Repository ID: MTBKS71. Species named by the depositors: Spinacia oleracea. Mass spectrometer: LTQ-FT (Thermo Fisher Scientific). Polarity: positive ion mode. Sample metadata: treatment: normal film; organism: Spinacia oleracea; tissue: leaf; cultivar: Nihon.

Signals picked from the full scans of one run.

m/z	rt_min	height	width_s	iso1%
1067.572	40.73	9.8e3	12	143
1046.665	40.73	9.3e3	7	41
705.407	40.73	8.6e3	9	-
614.295	40.73	8.3e3	23	-
253.086	40.73	8.0e3	18	-
1123.598	40.76	2.2e4	11	75
691.066	40.76	1.9e4	9	-
614.282	40.76	1.8e4	21	-
789.787	40.76	1.5e4	14	-
552.856	40.76	1.4e4	16	-
394.900	40.76	1.1e4	16	-
921.412	40.76	1.0e4	19	-
864.434	40.76	8.5e3	12	57
552.863	40.79	8.5e3	13	-
425.270	40.82	1.3e4	9	-
502.592	40.82	1.2e4	9	-
236.184	40.85	2.2e4	13	-
691.044	40.91	1.6e4	18	-
425.264	40.91	1.0e4	20	-
493.338	40.94	2.5e4	11	25
541.282	40.94	2.4e4	31	-
1263.667	40.94	1.6e4	9	64
637.381	40.94	1.4e4	9	38
677.374	40.94	1.2e4	13	40
394.889	40.94	1.2e4	11	-
502.585	40.94	1.1e4	14	-
435.251	40.94	8.7e3	29	-
368.564	40.94	8.3e3	11	-
655.373	40.97	1.1e4	13	24
1137.611	40.97	9.4e3	11	130
350.117	41.01	2.5e4	104	16
308.001	41.01	1.8e4	9	-
378.030	41.03	8.2e3	16	-
552.835	41.07	1.2e4	9	-
394.884	41.07	9.8e3	31	-
1105.688	41.12	1.1e4	9	-
350.117	41.19	2.0e4	19	22
614.298	41.19	1.1e4	11	-
681.407	41.22	8.6e3	13	-
378.030	41.24	8.5e3	60	-
1067.574	41.28	2.1e4	18	149
309.998	41.28	1.7e4	59	-
308.001	41.31	1.8e4	21	-
537.305	41.31	1.7e4	18	45
171.777	41.31	1.5e4	10	-
546.365	41.31	1.4e4	12	-
599.392	41.31	1.2e4	10	-
257.661	41.35	2.8e4	10	19
236.184	41.35	2.4e4	27	-
585.376	41.35	2.2e4	14	31
553.279	41.35	2.1e4	16	27
892.352	41.35	1.6e4	10	45
552.837	41.35	1.5e4	12	-
890.355	41.35	1.3e4	14	68
514.817	41.35	1.0e4	8	-
257.664	41.35	9.0e3	12	-
382.030	41.35	8.7e3	21	-
335.259	41.35	7.8e3	8	-
864.434	41.38	3.0e4	18	47
1132.743	41.38	2.8e4	32	-
691.053	41.38	2.6e4	20	-
614.271	41.38	2.4e4	20	-
1051.622	41.38	2.3e4	14	50
552.846	41.38	2.1e4	27	-
502.587	41.38	1.7e4	12	-
460.705	41.38	1.6e4	18	-
394.892	41.38	1.5e4	16	-
1105.659	41.38	1.4e4	16	-
921.391	41.38	1.4e4	27	-
1382.055	41.38	1.3e4	22	-
368.566	41.38	1.1e4	20	-
691.073	41.45	1.6e4	14	-
712.052	41.45	8.7e3	18	148
376.033	41.45	7.6e3	13	-
595.289	41.51	2.0e4	13	31
789.776	41.51	1.2e4	14	-
552.827	41.55	8.2e3	9	-
551.353	41.58	1.8e4	202	-
614.261	41.58	8.2e3	16	-
350.117	41.66	2.7e4	42	-
405.207	41.66	7.9e3	246	-
541.616	41.66	7.8e3	45	-
691.068	41.69	1.7e4	22	-
759.575	41.69	1.5e4	311	-
551.854	41.69	1.2e4	39	-
599.411	41.71	2.2e4	15	37
309.998	41.71	1.7e4	19	-
614.285	41.71	1.6e4	44	-
789.789	41.71	1.4e4	15	-
460.716	41.71	1.0e4	70	-
425.276	41.71	9.4e3	32	-
633.416	41.71	7.9e3	15	-
291.712	41.74	8.3e3	10	31
649.411	41.74	7.8e3	11	-
758.572	41.77	2.5e4	443	-
552.861	41.77	1.2e4	16	-
425.291	41.79	1.1e4	13	-
315.093	41.79	1.0e4	10	-
293.211	41.82	1.7e4	12	19
789.770	41.82	1.5e4	14	-
460.711	41.82	1.2e4	52	-
502.591	41.82	1.1e4	35	-
812.419	41.82	1.0e4	44	-
425.287	41.85	8.2e3	24	-
236.184	41.88	2.0e4	12	-
1105.664	41.91	9.9e3	12	-
394.890	41.91	7.6e3	24	-
698.434	41.94	2.2e4	16	40
308.001	41.94	1.7e4	19	-
691.090	41.97	1.5e4	12	-
502.618	41.97	8.8e3	11	-
460.733	41.97	8.4e3	16	-
789.793	42.03	1.3e4	19	-
394.907	42.03	1.1e4	21	-
1105.693	42.03	1.0e4	31	-
1382.101	42.03	1.0e4	14	-
921.420	42.03	9.1e3	17	-
460.723	42.03	8.9e3	32	-
691.078	42.09	1.7e4	22	-
614.290	42.09	1.6e4	35	-
552.863	42.09	1.3e4	19	-
541.282	42.15	2.7e4	54	-
425.281	42.17	9.0e3	30	-
350.117	42.20	2.3e4	95	-
1128.619	42.20	1.3e4	15	82
614.297	42.23	1.4e4	19	-
552.868	42.23	1.2e4	19	-
502.608	42.23	9.8e3	26	-
425.285	42.23	8.1e3	16	-
236.184	42.26	2.0e4	21	-
504.309	42.32	1.2e4	9	-
382.030	42.35	8.6e3	24	-
691.045	42.35	8.2e3	9	-
309.998	42.38	1.7e4	30	-
522.284	42.38	1.3e4	14	39
394.894	42.38	1.1e4	22	-
502.587	42.38	9.7e3	25	-
921.392	42.44	9.1e3	22	-
812.421	42.44	8.8e3	32	-
236.184	42.50	2.4e4	29	-
789.767	42.50	1.1e4	18	-
425.267	42.50	1.0e4	25	-
460.707	42.50	8.6e3	30	-
394.899	42.53	1.3e4	41	-
308.001	42.56	2.0e4	19	-
309.998	42.56	1.9e4	9	-
691.041	42.62	1.5e4	9	-
614.263	42.62	1.5e4	16	-
552.831	42.62	1.3e4	9	-
1091.549	42.62	1.1e4	37	63
1382.042	42.62	9.7e3	14	-
500.299	42.62	9.3e3	25	-
394.882	42.62	8.4e3	20	-
1051.551	42.62	8.3e3	33	119
394.888	42.62	8.1e3	14	-
502.580	42.62	7.9e3	7	-
425.260	42.62	7.9e3	18	-
460.700	42.62	7.7e3	15	-
465.262	42.65	1.8e4	33	28
552.841	42.65	1.2e4	25	-
541.282	42.68	2.7e4	87	-
502.589	42.68	1.0e4	17	-
552.864	42.74	1.7e4	19	-
394.904	42.74	1.3e4	15	-
460.719	42.74	1.0e4	24	-
1105.708	42.74	9.9e3	10	-
368.578	42.74	9.3e3	10	-
394.910	42.76	9.7e3	13	-
460.726	42.76	9.5e3	15	-
151.433	42.79	2.0e4	10	14
227.149	42.79	1.1e4	7	39
1389.848	42.79	1.0e4	13	96
1062.569	42.79	9.5e3	12	69
1360.870	42.79	9.3e3	10	71
454.285	42.82	2.8e4	15	25
614.284	42.82	1.7e4	17	-
552.856	42.82	1.4e4	17	-
1037.060	42.82	1.3e4	13	78
1382.106	42.82	1.1e4	14	-
541.612	42.82	7.8e3	13	-
691.068	42.85	1.8e4	10	-
236.184	42.88	2.1e4	26	-
394.888	42.93	1.0e4	17	-
425.262	42.93	8.8e3	12	-
691.035	42.96	1.5e4	12	-
552.831	42.96	1.2e4	9	-
381.036	42.96	1.0e4	50	-
394.880	42.96	9.0e3	7	-
552.819	43.02	8.4e3	5	-
614.241	43.02	8.3e3	10	-
691.015	43.02	7.6e3	7	-
614.286	43.05	1.5e4	24	-
502.601	43.05	9.6e3	12	-
425.279	43.05	8.3e3	13	-
236.184	43.08	2.2e4	12	-
691.070	43.08	1.5e4	20	-
789.779	43.08	1.5e4	24	-
541.616	43.08	9.8e3	22	52
260.170	43.11	1.0e4	7	-
1128.618	43.16	2.7e4	17	60
308.001	43.16	1.9e4	25	-
787.606	43.16	7.9e3	91	-
614.276	43.19	1.8e4	22	-
691.058	43.19	1.7e4	17	-
1039.676	43.19	1.3e4	11	53
502.593	43.19	1.1e4	27	-
425.272	43.19	1.0e4	22	-
173.450	43.19	8.6e3	8	-
552.856	43.22	1.5e4	22	-
394.899	43.22	1.0e4	25	-
460.714	43.22	1.0e4	18	-
1382.080	43.22	9.8e3	34	-
236.184	43.24	2.2e4	17	-
733.624	43.24	1.2e4	399	-
425.265	43.24	1.1e4	8	-
697.482	43.30	9.8e3	245	-
541.617	43.36	1.1e4	27	-
425.281	43.42	8.0e3	28	-
236.184	43.45	2.2e4	28	-
1105.711	43.45	9.5e3	18	-
614.313	43.45	8.1e3	13	-
784.578	43.45	8.0e3	70	-
614.301	43.48	1.6e4	20	-
691.087	43.48	1.6e4	9	-
394.913	43.48	1.0e4	7	-
460.731	43.48	9.7e3	9	-
502.613	43.48	9.5e3	7	-
425.290	43.48	9.2e3	7	-
469.355	43.51	1.7e4	159	-
394.896	43.57	1.1e4	13	-
669.451	43.60	9.5e3	130	-
502.611	43.63	9.4e3	9	-
460.727	43.63	8.8e3	13	-
394.908	43.63	8.8e3	26	-
425.285	43.63	7.8e3	26	-
691.085	43.66	1.5e4	9	-
552.870	43.66	1.2e4	11	-
789.808	43.66	1.2e4	6	-
309.998	43.70	2.0e4	83	-
308.001	43.70	1.9e4	7	-
614.282	43.76	1.7e4	7	-
425.275	43.76	8.3e3	35	-
460.714	43.76	7.9e3	9	-
449.267	43.79	8.2e3	31	-
308.001	43.82	2.0e4	7	-
423.275	43.82	1.1e4	13	-
236.184	43.85	2.2e4	11	-
691.046	43.85	1.6e4	20	-
614.267	43.85	1.3e4	9	-
921.395	43.85	9.4e3	9	-
394.890	43.85	8.6e3	18	-
552.825	43.91	1.1e4	11	-
394.876	43.91	8.3e3	7	-
551.855	43.94	9.9e3	110	-
425.260	43.94	8.6e3	11	-
517.338	43.97	1.2e4	15	32
534.365	43.97	1.0e4	11	-
382.030	43.97	7.6e3	53	-
308.001	44.00	2.0e4	18	18
691.071	44.03	1.8e4	34	-
552.859	44.03	1.5e4	11	-
425.275	44.03	1.0e4	52	-
1382.100	44.03	1.0e4	11	-
1105.696	44.03	9.4e3	15	-
449.267	44.03	9.2e3	21	-
614.290	44.06	1.6e4	11	-
789.791	44.06	1.3e4	13	-
394.903	44.06	1.1e4	11	-
502.603	44.06	1.1e4	17	-
460.717	44.06	1.0e4	13	-
350.117	44.12	1.7e4	7	-
541.617	44.12	1.0e4	17	-
789.805	44.12	9.3e3	20	-
552.853	44.16	1.2e4	20	-
378.030	44.16	7.9e3	51	-
814.634	44.19	8.5e3	186	-
691.045	44.22	1.4e4	10	-
789.758	44.22	1.1e4	20	-
552.839	44.22	1.1e4	10	-
425.260	44.22	8.1e3	8	-
502.583	44.22	8.0e3	18	-
460.702	44.22	7.9e3	21	-
921.377	44.22	7.6e3	18	-
394.889	44.25	7.9e3	23	-
541.282	44.35	1.9e4	27	-
614.282	44.35	1.8e4	21	-
309.998	44.35	1.6e4	12	-
502.596	44.42	1.0e4	38	-
460.721	44.42	8.3e3	14	-
460.715	44.42	7.7e3	20	-
614.291	44.45	1.4e4	6	-
394.905	44.45	1.0e4	14	-
350.117	44.48	2.1e4	106	-
1322.830	44.48	1.1e4	52	-
394.901	44.48	8.4e3	15	-
541.282	44.51	2.2e4	10	-
691.059	44.51	1.9e4	19	-
308.001	44.51	1.9e4	31	-
714.531	44.51	1.3e4	68	44
394.898	44.55	1.2e4	39	-
460.708	44.55	1.1e4	14	-
502.589	44.55	1.1e4	12	-
1105.668	44.55	1.1e4	53	-
921.400	44.55	1.1e4	33	-
468.309	44.55	8.9e3	16	-
368.572	44.55	8.3e3	44	-
691.051	44.58	1.6e4	12	-
789.771	44.58	1.4e4	14	-
394.893	44.58	1.1e4	12	-
425.269	44.58	1.0e4	42	-
812.419	44.58	9.1e3	97	-
552.823	44.64	1.3e4	10	-
381.036	44.64	1.1e4	25	-
696.543	44.64	9.6e3	66	51
236.184	44.74	2.2e4	23	-
309.998	44.74	2.0e4	30	-
691.086	44.74	1.7e4	18	-
394.909	44.74	1.1e4	10	-
460.724	44.74	9.2e3	10	-
1105.692	44.77	9.5e3	16	-
1382.096	44.77	9.3e3	12	-
541.282	44.81	2.2e4	22	-
552.854	44.81	9.8e3	16	-
691.070	44.84	1.6e4	16	-
394.904	44.84	7.8e3	12	-
425.281	44.84	7.7e3	10	-
747.506	44.88	2.2e4	55	-
730.499	44.88	8.0e3	45	-
729.496	44.98	1.7e4	53	-
737.497	45.01	1.2e4	61	-
614.261	45.04	1.4e4	29	-
552.836	45.04	1.2e4	25	-
691.049	45.07	1.8e4	13	-
789.760	45.07	1.6e4	17	-
552.843	45.07	1.6e4	13	-
638.441	45.07	1.4e4	19	25
394.887	45.07	1.3e4	17	-
502.582	45.07	1.3e4	12	-
425.263	45.07	1.2e4	25	-
1382.048	45.07	1.2e4	16	-
460.701	45.07	1.1e4	12	-
1105.658	45.07	8.6e3	14	-
368.563	45.07	7.8e3	12	-
764.533	45.14	1.9e4	51	47
691.028	45.17	1.5e4	8	-
789.742	45.17	1.3e4	17	-
748.510	45.17	1.0e4	53	-
691.040	45.20	1.6e4	29	-
736.493	45.23	2.8e4	57	-
614.270	45.30	1.5e4	12	-
789.770	45.30	1.2e4	21	-
394.889	45.30	1.0e4	12	-
460.703	45.30	8.2e3	8	-
541.282	45.33	2.5e4	48	-
614.252	45.36	1.7e4	12	-
691.032	45.36	1.6e4	14	-
541.616	45.39	9.6e3	66	-
460.719	45.46	7.8e3	10	-
921.397	45.52	9.9e3	19	-
469.355	45.56	1.1e4	47	-
460.711	45.56	1.0e4	17	-
614.304	45.62	1.8e4	15	-
789.808	45.62	1.6e4	17	-
425.292	45.62	1.2e4	10	-
460.731	45.62	1.1e4	9	-
308.001	45.65	2.1e4	18	-
506.325	45.65	1.1e4	15	-
1104.709	45.68	9.4e3	67	-
1146.758	45.68	9.2e3	31	76
309.998	45.72	2.3e4	42	-
1279.713	45.72	2.0e4	75	-
552.864	45.72	1.5e4	28	-
1314.624	45.72	9.5e3	65	-
236.184	45.75	2.1e4	20	-
691.077	45.75	1.8e4	28	-
789.792	45.75	1.6e4	30	-
425.281	45.75	1.2e4	33	-
502.602	45.75	1.2e4	16	-
335.258	45.75	9.1e3	15	-
853.476	45.77	1.5e4	63	-
1134.750	45.77	1.5e4	142	-
394.903	45.77	1.3e4	16	-
852.808	45.80	1.4e4	51	-
975.548	45.83	1.2e4	59	-
772.624	45.83	8.0e3	26	58
387.767	45.83	7.9e3	49	-
784.478	45.83	7.5e3	16	56
614.286	45.86	2.1e4	20	-
959.575	45.86	2.0e4	84	66
552.855	45.86	1.8e4	33	-
1280.214	45.86	1.6e4	43	-
541.282	45.86	1.5e4	29	-
921.413	45.86	1.3e4	20	-
1105.686	45.86	1.2e4	21	-
758.531	45.86	1.1e4	53	-
462.395	45.86	9.6e3	60	-
1278.710	45.89	1.8e4	84	-
814.634	45.89	1.6e4	89	-
306.741	45.89	1.5e4	55	37
394.898	45.89	1.4e4	20	-
